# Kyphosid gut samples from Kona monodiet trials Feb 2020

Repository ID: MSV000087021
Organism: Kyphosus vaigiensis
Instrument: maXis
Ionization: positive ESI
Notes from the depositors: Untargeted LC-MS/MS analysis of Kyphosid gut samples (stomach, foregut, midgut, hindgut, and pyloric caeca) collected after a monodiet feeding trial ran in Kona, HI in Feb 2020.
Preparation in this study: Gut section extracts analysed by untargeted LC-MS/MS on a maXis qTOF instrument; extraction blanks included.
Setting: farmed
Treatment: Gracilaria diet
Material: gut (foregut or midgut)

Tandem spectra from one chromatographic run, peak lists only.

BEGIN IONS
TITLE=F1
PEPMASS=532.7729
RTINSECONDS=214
501.197 10
352.196 7
301.118 10
284.086 6
254.136 6
253.130 100
236.121 7
235.120 45
213.162 12
207.124 6
187.073 9
186.163 8
185.165 61
172.072 12
159.074 8
156.078 56
110.071 14
86.095 35
END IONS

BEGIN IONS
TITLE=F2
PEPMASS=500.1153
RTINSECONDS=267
464.221 2
421.165 3
420.156 17
419.148 29
418.144 100
374.151 3
373.141 5
372.138 12
360.137 6
346.124 4
343.167 3
340.165 2
315.151 2
314.139 4
254.125 2
187.079 2
END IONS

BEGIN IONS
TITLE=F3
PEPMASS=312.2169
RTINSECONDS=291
246.106 3
245.104 11
230.080 5
218.024 9
173.060 8
158.010 2
157.079 8
157.014 2
156.077 100
156.012 37
155.069 6
154.062 9
141.053 3
127.050 4
109.047 2
108.044 33
92.049 9
END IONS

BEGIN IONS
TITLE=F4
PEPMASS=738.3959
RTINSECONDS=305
557.289 4
461.230 4
429.231 4
328.224 11
314.207 4
217.145 5
216.142 17
215.140 100
201.125 12
173.129 8
120.083 5
86.097 5
END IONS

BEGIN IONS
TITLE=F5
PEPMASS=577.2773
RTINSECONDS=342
577.279 100
457.325 3
142.938 7
END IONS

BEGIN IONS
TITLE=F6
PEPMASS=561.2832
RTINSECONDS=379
561.283 100
559.264 1
526.296 1
160.953 1
142.938 13
END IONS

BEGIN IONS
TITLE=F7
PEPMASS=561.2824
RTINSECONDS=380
561.284 100
142.939 21
END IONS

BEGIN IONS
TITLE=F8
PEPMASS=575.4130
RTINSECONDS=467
575.415 100
536.270 5
535.272 33
END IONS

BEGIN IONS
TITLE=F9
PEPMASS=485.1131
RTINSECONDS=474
485.115 100
371.164 18
END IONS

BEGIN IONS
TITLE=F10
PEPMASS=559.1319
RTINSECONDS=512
559.131 100
299.068 3
226.953 3
198.977 4
184.891 6
END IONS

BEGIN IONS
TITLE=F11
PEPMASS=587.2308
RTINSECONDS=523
587.227 100
558.014 8
545.251 10
543.239 12
529.220 8
528.214 7
527.208 8
513.240 13
512.215 6
511.217 17
499.219 6
486.237 7
485.235 8
484.222 11
483.217 9
482.203 9
455.221 6
184.888 9
END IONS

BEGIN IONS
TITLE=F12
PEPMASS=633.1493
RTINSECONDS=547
633.150 100
355.071 2
184.894 4
145.052 3
127.038 2
END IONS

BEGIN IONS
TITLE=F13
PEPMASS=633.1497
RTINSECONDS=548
633.148 100
284.815 3
145.050 7
END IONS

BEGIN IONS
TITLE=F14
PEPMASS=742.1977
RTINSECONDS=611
415.038 27
361.025 16
360.033 21
359.030 40
355.069 20
345.976 14
344.974 18
342.019 14
341.016 17
301.062 22
300.062 34
299.062 100
282.052 14
281.052 45
239.097 30
225.045 15
167.056 32
149.046 25
END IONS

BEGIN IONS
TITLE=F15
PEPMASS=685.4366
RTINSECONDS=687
685.436 100
226.952 1
END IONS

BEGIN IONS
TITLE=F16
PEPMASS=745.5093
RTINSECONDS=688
685.439 5
376.939 5
226.952 28
216.925 9
200.950 13
158.967 14
90.978 6
84.063 6
83.060 100
END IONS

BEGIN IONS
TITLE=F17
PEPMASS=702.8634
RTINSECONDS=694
362.926 12
294.942 3
227.955 6
226.952 100
158.965 18
90.977 6
END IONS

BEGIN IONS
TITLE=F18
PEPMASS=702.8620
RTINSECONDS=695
430.918 4
362.926 15
347.093 3
294.938 4
227.957 5
226.952 100
200.953 3
176.067 3
158.964 32
90.976 11
END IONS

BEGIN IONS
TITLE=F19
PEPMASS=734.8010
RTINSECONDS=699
691.515 2
430.910 5
362.925 12
324.902 3
298.026 3
294.940 8
227.954 4
226.952 100
158.965 30
90.976 7
END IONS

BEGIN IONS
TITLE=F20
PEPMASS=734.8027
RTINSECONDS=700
430.911 5
362.927 13
294.941 6
227.955 6
226.953 100
158.964 27
90.976 6
END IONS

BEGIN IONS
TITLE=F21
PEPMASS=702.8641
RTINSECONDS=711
430.914 6
362.926 13
294.938 4
226.952 100
158.965 25
90.976 7
END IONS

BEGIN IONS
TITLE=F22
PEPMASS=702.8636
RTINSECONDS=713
430.914 5
362.928 16
294.940 3
227.955 3
226.952 100
158.965 26
90.976 8
END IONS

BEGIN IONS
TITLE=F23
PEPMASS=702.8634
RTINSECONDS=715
430.913 5
362.928 14
294.940 6
227.956 4
226.953 100
158.965 27
90.976 7
END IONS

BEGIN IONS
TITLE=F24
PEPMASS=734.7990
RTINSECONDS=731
692.515 2
691.520 2
673.498 3
430.916 6
362.926 14
294.936 6
227.956 5
226.953 100
158.965 19
90.977 6
END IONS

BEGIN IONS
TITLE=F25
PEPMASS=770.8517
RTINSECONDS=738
430.913 10
363.929 2
362.926 21
294.939 7
227.955 4
226.952 100
200.954 3
158.964 17
90.975 5
END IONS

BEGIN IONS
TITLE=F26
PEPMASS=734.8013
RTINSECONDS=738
691.513 3
430.911 4
363.928 2
362.928 11
294.938 5
227.953 3
226.952 100
200.954 3
158.964 28
90.976 9
END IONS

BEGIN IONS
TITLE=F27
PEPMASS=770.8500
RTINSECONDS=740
706.638 2
498.906 3
430.916 9
362.928 26
294.941 5
228.955 2
227.958 2
226.953 100
200.952 3
158.965 18
90.976 7
END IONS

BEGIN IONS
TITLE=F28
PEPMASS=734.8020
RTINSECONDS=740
691.513 4
430.918 4
362.926 16
294.940 6
227.957 5
226.952 100
158.965 33
90.975 9
END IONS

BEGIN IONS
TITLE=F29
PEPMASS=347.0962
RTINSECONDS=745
347.094 100
185.046 4
END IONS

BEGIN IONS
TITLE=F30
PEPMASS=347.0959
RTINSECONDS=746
347.096 100
185.044 3
END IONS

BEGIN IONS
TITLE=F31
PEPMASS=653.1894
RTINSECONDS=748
653.190 100
491.134 1
447.158 3
404.911 2
349.097 2
348.099 4
347.097 26
336.928 2
329.083 7
310.931 2
281.995 1
243.944 2
226.952 10
200.952 7
174.951 2
164.921 2
158.965 5
90.977 2
END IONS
